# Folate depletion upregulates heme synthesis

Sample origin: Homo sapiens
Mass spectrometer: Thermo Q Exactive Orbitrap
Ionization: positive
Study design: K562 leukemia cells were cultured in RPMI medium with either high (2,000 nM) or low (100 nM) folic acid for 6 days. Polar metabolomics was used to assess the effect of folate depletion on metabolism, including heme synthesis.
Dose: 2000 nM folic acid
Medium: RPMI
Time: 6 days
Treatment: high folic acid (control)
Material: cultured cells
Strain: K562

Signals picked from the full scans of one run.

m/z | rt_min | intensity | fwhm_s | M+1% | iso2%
194.118 | 2.12 | 1.2e6 | 11 | - | -
141.018 | 2.12 | 1.2e6 | 11 | - | -
333.129 | 2.12 | 1.1e6 | 19 | - | -
113.023 | 2.12 | 1.0e6 | 11 | - | -
173.045 | 2.12 | 8.2e5 | 11 | - | -
245.066 | 2.12 | 6.2e5 | 19 | - | -
280.045 | 2.12 | 6.1e5 | 9 | - | -
329.098 | 2.12 | 5.7e5 | 28 | - | -
268.081 | 2.12 | 5.2e5 | 30 | - | -
216.050 | 2.15 | 1.4e6 | 15 | - | -
151.050 | 2.15 | 1.3e6 | 11 | - | -
231.064 | 2.15 | 1.3e6 | 11 | - | -
253.082 | 2.15 | 1.2e6 | 21 | - | -
241.034 | 2.15 | 9.8e5 | 11 | - | -
154.014 | 2.15 | 7.8e5 | 9 | - | -
88.039 | 2.15 | 7.5e5 | 9 | - | -
217.071 | 2.15 | 5.0e5 | 9 | - | -
235.071 | 2.15 | 4.7e5 | 9 | - | -
331.066 | 2.15 | 4.5e5 | 9 | - | -
291.071 | 2.19 | 1.5e6 | 11 | - | -
213.040 | 2.19 | 1.4e6 | 15 | - | -
357.129 | 2.19 | 1.4e6 | 15 | - | -
273.061 | 2.19 | 1.3e6 | 13 | - | -
233.077 | 2.19 | 1.2e6 | 9 | - | -
325.103 | 2.19 | 1.1e6 | 15 | - | -
231.050 | 2.19 | 1.1e6 | 11 | - | -
286.056 | 2.19 | 1.1e6 | 15 | - | -
263.123 | 2.19 | 1.1e6 | 9 | - | -
264.071 | 2.19 | 9.9e5 | 9 | - | -
188.092 | 2.19 | 9.6e5 | 19 | - | -
180.029 | 2.19 | 9.3e5 | 13 | - | -
146.045 | 2.19 | 6.8e5 | 21 | - | -
430.098 | 2.19 | 6.6e5 | 13 | - | -
287.124 | 2.19 | 6.5e5 | 13 | - | -
249.061 | 2.19 | 5.5e5 | 9 | - | -
245.077 | 2.19 | 4.8e5 | 11 | - | -
265.082 | 2.19 | 4.7e5 | 15 | - | -
172.133 | 2.19 | 4.6e5 | 11 | - | -
211.181 | 2.19 | 3.5e5 | 52 | - | -
286.092 | 2.22 | 1.6e6 | 17 | - | -
216.087 | 2.22 | 1.6e6 | 34 | - | -
318.082 | 2.22 | 1.6e6 | 11 | - | -
362.072 | 2.22 | 1.4e6 | 9 | - | -
178.071 | 2.22 | 1.4e6 | 26 | - | -
182.081 | 2.22 | 1.2e6 | 9 | - | -
180.102 | 2.22 | 1.2e6 | 9 | - | -
259.093 | 2.22 | 1.2e6 | 19 | - | -
276.108 | 2.22 | 1.2e6 | 19 | - | -
156.066 | 2.22 | 1.1e6 | 13 | - | -
301.103 | 2.22 | 1.1e6 | 39 | - | -
197.045 | 2.22 | 1.1e6 | 13 | - | -
126.055 | 2.22 | 1.1e6 | 13 | - | -
315.119 | 2.22 | 1.1e6 | 11 | - | -
165.066 | 2.22 | 1.0e6 | 9 | - | -
407.129 | 2.22 | 9.8e5 | 9 | - | -
199.024 | 2.22 | 9.2e5 | 9 | - | -
289.055 | 2.22 | 9.0e5 | 9 | - | -
132.066 | 2.22 | 8.7e5 | 13 | - | -
269.077 | 2.22 | 8.5e5 | 47 | - | -
327.119 | 2.22 | 7.7e5 | 13 | - | -
265.139 | 2.22 | 7.6e5 | 9 | - | -
304.066 | 2.22 | 7.4e5 | 11 | - | -
251.066 | 2.22 | 7.3e5 | 17 | - | -
271.045 | 2.22 | 6.7e5 | 9 | - | -
269.113 | 2.22 | 6.3e5 | 15 | - | -
297.060 | 2.22 | 6.2e5 | 11 | - | -
374.108 | 2.22 | 6.2e5 | 9 | - | -
363.140 | 2.22 | 5.9e5 | 11 | - | -
297.108 | 2.22 | 5.7e5 | 32 | - | -
384.114 | 2.22 | 5.2e5 | 9 | - | -
138.055 | 2.22 | 5.1e5 | 11 | - | -
255.061 | 2.22 | 5.1e5 | 15 | - | -
267.098 | 2.22 | 4.4e5 | 41 | - | -
367.114 | 2.22 | 4.4e5 | 11 | - | -
243.061 | 2.22 | 4.2e5 | 13 | - | -
288.071 | 2.26 | 1.6e6 | 30 | - | -
256.045 | 2.26 | 1.6e6 | 9 | - | -
353.117 | 2.26 | 1.3e6 | 9 | - | -
227.103 | 2.26 | 1.3e6 | 15 | - | -
352.087 | 2.26 | 1.3e6 | 11 | - | -
257.077 | 2.26 | 1.2e6 | 17 | - | -
378.103 | 2.26 | 1.2e6 | 19 | - | -
287.087 | 2.26 | 1.2e6 | 13 | - | -
90.055 | 2.26 | 1.0e6 | 6 | - | -
313.103 | 2.26 | 1.0e6 | 21 | - | -
168.066 | 2.26 | 9.8e5 | 39 | - | -
295.092 | 2.26 | 9.4e5 | 32 | - | -
335.061 | 2.26 | 9.2e5 | 9 | - | -
343.113 | 2.26 | 9.0e5 | 32 | - | -
196.024 | 2.26 | 8.7e5 | 11 | - | -
158.081 | 2.26 | 8.6e5 | 17 | - | -
311.087 | 2.26 | 7.7e5 | 28 | - | -
355.114 | 2.26 | 7.7e5 | 9 | - | -
323.124 | 2.26 | 7.4e5 | 9 | - | -
254.077 | 2.26 | 7.1e5 | 9 | - | -
285.108 | 2.26 | 6.9e5 | 43 | - | -
157.050 | 2.26 | 6.8e5 | 17 | - | -
117.055 | 2.26 | 6.6e5 | 15 | - | -
317.098 | 2.26 | 6.3e5 | 30 | - | -
230.102 | 2.26 | 6.2e5 | 17 | - | -
123.055 | 2.26 | 6.0e5 | 11 | - | -
319.114 | 2.26 | 6.0e5 | 30 | - | -
317.050 | 2.26 | 5.8e5 | 9 | - | -
387.103 | 2.26 | 5.8e5 | 17 | - | -
327.082 | 2.26 | 5.5e5 | 15 | - | -
247.093 | 2.26 | 5.4e5 | 19 | - | -
308.087 | 2.26 | 5.4e5 | 7 | - | -
324.108 | 2.26 | 5.3e5 | 9 | - | -
215.055 | 2.26 | 4.9e5 | 21 | - | -
391.135 | 2.26 | 4.5e5 | 24 | - | -
258.097 | 2.30 | 1.6e6 | 28 | - | -
115.039 | 2.30 | 1.5e6 | 11 | - | -
217.082 | 2.30 | 1.0e6 | 11 | - | -
404.119 | 2.30 | 8.3e5 | 19 | - | -
310.092 | 2.30 | 8.2e5 | 11 | - | -
333.093 | 2.30 | 6.6e5 | 13 | - | -
365.156 | 2.30 | 5.0e5 | 19 | - | -
236.077 | 2.33 | 1.6e6 | 21 | - | -
322.077 | 2.33 | 1.0e6 | 13 | - | -
343.006 | 2.33 | 8.1e5 | 13 | - | -
183.040 | 2.33 | 7.3e5 | 19 | - | -
255.014 | 2.33 | 6.5e5 | 13 | - | -
214.035 | 2.33 | 5.5e5 | 17 | - | -
813.685 | 2.33 | 4.2e5 | 26 | - | -
211.181 | 2.33 | 3.8e5 | 43 | - | -
198.087 | 2.33 | 3.5e5 | 9 | - | -
177.066 | 2.33 | 3.4e5 | 9 | - | -
353.097 | 2.33 | 3.2e5 | 11 | - | -
174.076 | 2.37 | 1.4e6 | 41 | - | -
390.103 | 2.37 | 1.1e6 | 13 | - | -
212.092 | 2.37 | 1.0e6 | 13 | - | -
195.040 | 2.37 | 1.0e6 | 15 | - | -
127.039 | 2.37 | 6.6e5 | 17 | - | -
244.118 | 2.37 | 6.1e5 | 15 | - | -
346.077 | 2.37 | 4.6e5 | 39 | - | -
280.103 | 2.37 | 4.2e5 | 24 | - | -
312.119 | 2.37 | 3.4e5 | 15 | - | -
296.134 | 2.37 | 3.4e5 | 9 | - | -
265.032 | 2.37 | 3.4e5 | 11 | - | -
351.140 | 2.37 | 3.3e5 | 17 | - | -
195.077 | 2.40 | 9.5e5 | 19 | - | -
145.050 | 2.40 | 8.4e5 | 11 | - | -
373.077 | 2.40 | 8.1e5 | 9 | - | -
170.081 | 2.40 | 3.9e5 | 26 | - | -
208.061 | 2.44 | 1.6e6 | 17 | - | -
225.040 | 2.44 | 1.5e6 | 26 | - | -
148.077 | 2.44 | 1.4e6 | 13 | - | -
117.063 | 2.44 | 1.2e6 | 13 | - | -
121.076 | 2.44 | 1.1e6 | 13 | - | -
114.092 | 2.44 | 1.1e6 | 15 | - | -
316.066 | 2.44 | 9.0e5 | 26 | - | -
153.066 | 2.44 | 8.7e5 | 17 | - | -
240.087 | 2.44 | 7.8e5 | 24 | - | -
210.040 | 2.44 | 6.5e5 | 32 | - | -
222.088 | 2.44 | 5.8e5 | 15 | - | -
281.077 | 2.44 | 5.0e5 | 39 | - | -
96.045 | 2.44 | 4.9e5 | 9 | - | -
285.061 | 2.44 | 4.1e5 | 15 | - | -
147.074 | 2.44 | 4.1e5 | 9 | - | -
750.542 | 2.44 | 3.4e5 | 21 | - | -
268.139 | 2.44 | 3.2e5 | 9 | - | -
252.098 | 2.44 | 3.2e5 | 24 | - | -
272.124 | 2.47 | 1.3e6 | 26 | - | -
302.123 | 2.47 | 1.3e6 | 24 | - | -
166.050 | 2.47 | 1.2e6 | 21 | - | -
205.071 | 2.47 | 1.1e6 | 13 | - | -
221.053 | 2.47 | 9.0e5 | 11 | - | -
169.134 | 2.47 | 8.2e5 | 17 | - | -
324.129 | 2.47 | 7.0e5 | 13 | - | -
361.124 | 2.47 | 6.8e5 | 15 | - | -
160.076 | 2.47 | 5.5e5 | 11 | - | -
408.114 | 2.47 | 5.2e5 | 13 | - | -
148.061 | 2.47 | 5.0e5 | 9 | - | -
528.099 | 2.47 | 4.9e5 | 24 | - | -
416.083 | 2.47 | 4.6e5 | 24 | - | -
172.024 | 2.47 | 4.1e5 | 17 | - | -
792.590 | 2.47 | 3.6e5 | 26 | - | -
175.072 | 2.47 | 3.5e5 | 13 | - | -
116.034 | 2.47 | 3.5e5 | 9 | - | -
200.069 | 2.47 | 3.4e5 | 9 | - | -
210.197 | 2.47 | 3.4e5 | 15 | - | -
158.154 | 2.47 | 2.9e5 | 13 | - | -
344.097 | 2.47 | 2.9e5 | 64 | - | -
315.174 | 2.47 | 2.6e5 | 9 | - | -
121.040 | 2.47 | 2.5e5 | 9 | - | -
244.264 | 2.51 | 1.5e6 | 30 | - | -
149.071 | 2.51 | 7.7e5 | 13 | - | -
212.067 | 2.51 | 6.9e5 | 13 | - | -
198.053 | 2.51 | 5.4e5 | 11 | - | -
313.067 | 2.51 | 4.9e5 | 21 | - | -
282.082 | 2.51 | 4.2e5 | 26 | - | -
172.061 | 2.55 | 1.6e6 | 34 | - | -
222.040 | 2.55 | 1.4e6 | 15 | - | -
138.092 | 2.55 | 1.3e6 | 11 | - | -
291.071 | 2.55 | 8.1e5 | 15 | - | -
218.102 | 2.55 | 7.5e5 | 41 | - | -
310.113 | 2.55 | 7.2e5 | 19 | - | -
294.118 | 2.55 | 4.9e5 | 13 | - | -
394.135 | 2.55 | 4.6e5 | 19 | - | -
207.077 | 2.55 | 4.4e5 | 15 | - | -
257.066 | 2.55 | 3.9e5 | 11 | - | -
366.103 | 2.55 | 3.7e5 | 26 | - | -
282.118 | 2.55 | 3.7e5 | 15 | - | -
277.199 | 2.55 | 3.4e5 | 17 | - | -
358.114 | 2.55 | 3.3e5 | 13 | - | -
745.557 | 2.55 | 3.1e5 | 11 | - | -
223.072 | 2.55 | 2.8e5 | 15 | - | -
306.082 | 2.55 | 2.7e5 | 15 | - | -
364.124 | 2.55 | 2.6e5 | 13 | - | -
321.101 | 2.55 | 2.5e5 | 11 | - | -
155.034 | 2.55 | 2.4e5 | 11 | - | -
199.024 | 2.58 | 7.2e5 | 19 | - | -
294.082 | 2.58 | 5.1e5 | 26 | - | -
323.088 | 2.58 | 4.9e5 | 28 | - | -
318.130 | 2.58 | 3.6e5 | 17 | - | -
208.072 | 2.58 | 3.6e5 | 21 | - | -
313.056 | 2.58 | 3.1e5 | 13 | - | -
219.098 | 2.58 | 2.8e5 | 11 | - | -
273.072 | 2.62 | 1.4e6 | 26 | - | -
231.050 | 2.62 | 1.2e6 | 17 | - | -
299.038 | 2.62 | 1.2e6 | 13 | - | -
76.039 | 2.62 | 1.1e6 | 21 | - | -
271.044 | 2.62 | 9.3e5 | 13 | - | -
140.071 | 2.62 | 5.8e5 | 32 | - | -
203.067 | 2.62 | 5.7e5 | 24 | - | -
253.025 | 2.62 | 4.0e5 | 9 | - | -
282.060 | 2.62 | 3.8e5 | 19 | - | -
182.093 | 2.62 | 3.5e5 | 15 | - | -
138.019 | 2.62 | 3.2e5 | 11 | - | -
128.047 | 2.65 | 1.2e6 | 11 | - | -
260.113 | 2.65 | 8.3e5 | 17 | - | -
340.124 | 2.65 | 6.9e5 | 32 | - | -
129.066 | 2.65 | 4.8e5 | 11 | - | -
168.123 | 2.65 | 4.6e5 | 9 | - | -
178.098 | 2.65 | 4.3e5 | 17 | - | -
169.050 | 2.65 | 4.1e5 | 11 | - | -
355.064 | 2.65 | 4.0e5 | 9 | - | -
243.061 | 2.65 | 2.9e5 | 32 | - | -
104.034 | 2.65 | 2.7e5 | 9 | - | -
121.040 | 2.65 | 2.7e5 | 11 | - | -
336.093 | 2.65 | 2.5e5 | 11 | - | -
185.045 | 2.69 | 1.4e6 | 19 | - | -
285.001 | 2.69 | 1.3e6 | 17 | - | -
173.045 | 2.69 | 1.1e6 | 19 | - | -
129.018 | 2.69 | 1.1e6 | 17 | - | -
245.006 | 2.69 | 9.2e5 | 19 | - | -
312.092 | 2.69 | 9.2e5 | 24 | - | -
229.022 | 2.69 | 6.3e5 | 15 | - | -
701.559 | 2.69 | 3.0e5 | 21 | - | -
247.032 | 2.69 | 2.8e5 | 11 | - | -
253.111 | 2.69 | 2.3e5 | 11 | - | -
325.103 | 2.72 | 1.4e6 | 26 | - | -
373.124 | 2.72 | 1.4e6 | 19 | - | -
113.023 | 2.72 | 1.3e6 | 17 | - | -
246.061 | 2.72 | 1.2e6 | 26 | - | -
291.009 | 2.72 | 8.2e5 | 19 | - | -
187.024 | 2.72 | 8.0e5 | 17 | - | -
275.088 | 2.72 | 6.9e5 | 30 | - | -
91.054 | 2.72 | 6.7e5 | 21 | - | -
189.087 | 2.72 | 5.5e5 | 13 | - | -
317.048 | 2.72 | 5.0e5 | 17 | - | -
159.077 | 2.72 | 4.1e5 | 19 | - | -
157.050 | 2.72 | 3.9e5 | 13 | - | -
176.071 | 2.72 | 3.8e5 | 17 | - | -
334.077 | 2.72 | 3.7e5 | 19 | - | -
279.119 | 2.72 | 3.6e5 | 36 | - | -
350.048 | 2.72 | 3.4e5 | 11 | - | -
125.024 | 2.72 | 3.0e5 | 15 | - | -
245.066 | 2.72 | 2.9e5 | 13 | - | -
191.055 | 2.76 | 1.6e6 | 13 | - | -
156.029 | 2.76 | 1.5e6 | 26 | - | -
210.076 | 2.76 | 1.2e6 | 17 | - | -
146.045 | 2.76 | 1.1e6 | 13 | - | -
217.107 | 2.76 | 1.1e6 | 26 | - | -
130.086 | 2.76 | 7.6e5 | 13 | - | -
282.109 | 2.76 | 3.9e5 | 17 | - | -
213.040 | 2.76 | 3.1e5 | 17 | - | -
124.040 | 2.76 | 2.7e5 | 17 | - | -
205.082 | 2.76 | 2.7e5 | 11 | - | -
115.039 | 2.76 | 2.7e5 | 13 | - | -
238.071 | 2.80 | 1.3e6 | 21 | - | -
305.087 | 2.80 | 1.2e6 | 15 | - | -
261.108 | 2.80 | 1.1e6 | 24 | - | -
225.051 | 2.80 | 9.3e5 | 17 | - | -
166.014 | 2.80 | 7.8e5 | 13 | - | -
193.061 | 2.80 | 7.3e5 | 21 | - | -
297.072 | 2.80 | 6.9e5 | 28 | - | -
384.114 | 2.80 | 5.2e5 | 13 | - | -
304.300 | 2.80 | 4.9e5 | 43 | - | -
151.087 | 2.80 | 4.7e5 | 26 | - | -
274.056 | 2.80 | 4.2e5 | 28 | - | -
249.135 | 2.80 | 3.9e5 | 15 | - | -
136.062 | 2.80 | 3.7e5 | 17 | - | -
115.050 | 2.80 | 3.5e5 | 9 | - | -
119.034 | 2.80 | 3.2e5 | 19 | - | -
126.055 | 2.80 | 3.1e5 | 19 | - | -
204.033 | 2.80 | 3.1e5 | 11 | - | -
280.176 | 2.80 | 3.0e5 | 13 | - | -
311.145 | 2.80 | 2.9e5 | 9 | - | -
290.123 | 2.80 | 2.9e5 | 11 | - | -
255.061 | 2.80 | 2.7e5 | 19 | - | -
194.093 | 2.80 | 2.7e5 | 9 | - | -
165.042 | 2.80 | 2.4e5 | 9 | - | -
199.060 | 2.80 | 2.4e5 | 13 | - | -
297.037 | 2.80 | 2.4e5 | 9 | - | -
167.045 | 2.80 | 2.3e5 | 19 | - | -
225.063 | 2.83 | 1.5e6 | 17 | - | -
154.050 | 2.83 | 1.4e6 | 13 | - | -
156.066 | 2.83 | 1.1e6 | 39 | - | -
197.045 | 2.83 | 1.1e6 | 15 | - | -
181.050 | 2.83 | 7.4e5 | 15 | - | -
206.066 | 2.83 | 7.2e5 | 17 | - | -
353.098 | 2.83 | 6.1e5 | 19 | - | -
164.034 | 2.83 | 5.8e5 | 34 | - | -
145.061 | 2.83 | 5.5e5 | 9 | - | -
206.045 | 2.83 | 5.5e5 | 17 | - | -
276.108 | 2.83 | 5.2e5 | 26 | - | -
214.119 | 2.83 | 5.1e5 | 19 | - | -
154.098 | 2.83 | 5.0e5 | 11 | - | -
195.029 | 2.83 | 3.9e5 | 15 | - | -
196.024 | 2.83 | 3.9e5 | 13 | - | -
203.103 | 2.83 | 3.7e5 | 39 | - | -
326.107 | 2.83 | 3.5e5 | 15 | - | -
249.037 | 2.83 | 3.4e5 | 9 | - | -
226.119 | 2.83 | 3.4e5 | 24 | - | -
257.090 | 2.83 | 3.2e5 | 11 | - | -
402.177 | 2.83 | 2.7e5 | 15 | - | -
100.039 | 2.83 | 2.6e5 | 9 | - | -
251.066 | 2.83 | 2.6e5 | 21 | - | -
402.102 | 2.83 | 1.9e5 | 11 | - | -
266.104 | 2.87 | 1.4e6 | 9 | - | -
141.114 | 2.87 | 1.0e6 | 15 | - | -
238.119 | 2.87 | 7.5e5 | 17 | - | -
168.077 | 2.87 | 6.8e5 | 15 | - | -
183.040 | 2.87 | 6.5e5 | 21 | - | -
311.135 | 2.87 | 4.9e5 | 13 | - | -
237.040 | 2.87 | 4.6e5 | 13 | - | -
235.118 | 2.87 | 3.9e5 | 28 | - | -
311.087 | 2.87 | 3.9e5 | 54 | - | -
190.017 | 2.87 | 3.3e5 | 11 | - | -
340.078 | 2.87 | 2.9e5 | 13 | - | -
161.092 | 2.87 | 2.8e5 | 9 | - | -
228.098 | 2.87 | 2.7e5 | 15 | - | -
138.055 | 2.87 | 2.6e5 | 11 | - | -
165.018 | 2.87 | 2.5e5 | 9 | - | -
151.039 | 2.87 | 2.4e5 | 9 | - | -
747.573 | 2.87 | 1.6e5 | 11 | - | -
128.071 | 2.90 | 9.4e5 | 17 | - | -
283.110 | 2.90 | 4.7e5 | 9 | - | -
338.108 | 2.90 | 4.5e5 | 43 | - | -
362.108 | 2.90 | 3.6e5 | 41 | - | -
143.045 | 2.90 | 3.6e5 | 11 | - | -
305.135 | 2.90 | 3.3e5 | 15 | - | -
178.123 | 2.90 | 3.3e5 | 47 | - | -
317.098 | 2.90 | 3.0e5 | 30 | - | -
339.082 | 2.90 | 2.8e5 | 9 | - | -
286.056 | 2.90 | 2.6e5 | 26 | - | -
347.108 | 2.90 | 2.4e5 | 21 | - | -
316.103 | 2.90 | 2.3e5 | 13 | - | -
315.119 | 2.90 | 2.3e5 | 19 | - | -
293.077 | 2.90 | 2.2e5 | 13 | - | -
107.024 | 2.90 | 2.2e5 | 11 | - | -
164.082 | 2.90 | 1.9e5 | 9 | - | -
832.585 | 2.90 | 1.8e5 | 9 | - | -
233.077 | 2.94 | 1.3e6 | 15 | - | -
174.055 | 2.94 | 1.2e6 | 15 | - | -
257.029 | 2.94 | 8.3e5 | 21 | - | -
296.098 | 2.94 | 8.2e5 | 26 | - | -
109.076 | 2.94 | 7.4e5 | 21 | - | -
358.114 | 2.94 | 7.1e5 | 19 | - | -
108.068 | 2.94 | 5.8e5 | 13 | - | -
97.076 | 2.94 | 5.7e5 | 11 | - | -
292.067 | 2.94 | 3.9e5 | 21 | - | -
315.032 | 2.94 | 3.7e5 | 15 | - | -
414.103 | 2.94 | 3.3e5 | 11 | - | -
273.080 | 2.94 | 2.8e5 | 24 | - | -
189.049 | 2.94 | 2.8e5 | 13 | - | -
214.091 | 2.94 | 2.4e5 | 22 | - | -
153.030 | 2.94 | 2.4e5 | 9 | - | -
339.264 | 2.94 | 2.0e5 | 24 | - | -
202.091 | 2.94 | 1.8e5 | 9 | - | -
113.107 | 2.94 | 1.7e5 | 9 | - | -
745.557 | 2.94 | 1.4e5 | 9 | - | -
155.075 | 2.98 | 5.5e5 | 13 | - | -
238.082 | 2.98 | 4.7e5 | 39 | - | -
147.067 | 2.98 | 4.4e5 | 11 | - | -
297.022 | 2.98 | 3.3e5 | 17 | - | -
140.034 | 2.98 | 2.7e5 | 34 | - | -
177.128 | 2.98 | 2.6e5 | 34 | - | -
355.114 | 2.98 | 2.5e5 | 24 | - | -
181.061 | 2.98 | 2.2e5 | 11 | - | -
249.185 | 2.98 | 2.1e5 | 22 | - | -
400.086 | 2.98 | 2.1e5 | 9 | - | -
315.082 | 2.98 | 2.0e5 | 11 | - | -
433.146 | 2.98 | 1.9e5 | 9 | - | -
222.124 | 2.98 | 1.7e5 | 9 | - | -
125.035 | 3.01 | 1.1e6 | 17 | - | -
270.061 | 3.01 | 1.1e6 | 30 | - | -
109.040 | 3.01 | 1.0e6 | 15 | - | -
160.032 | 3.01 | 1.0e6 | 13 | - | -
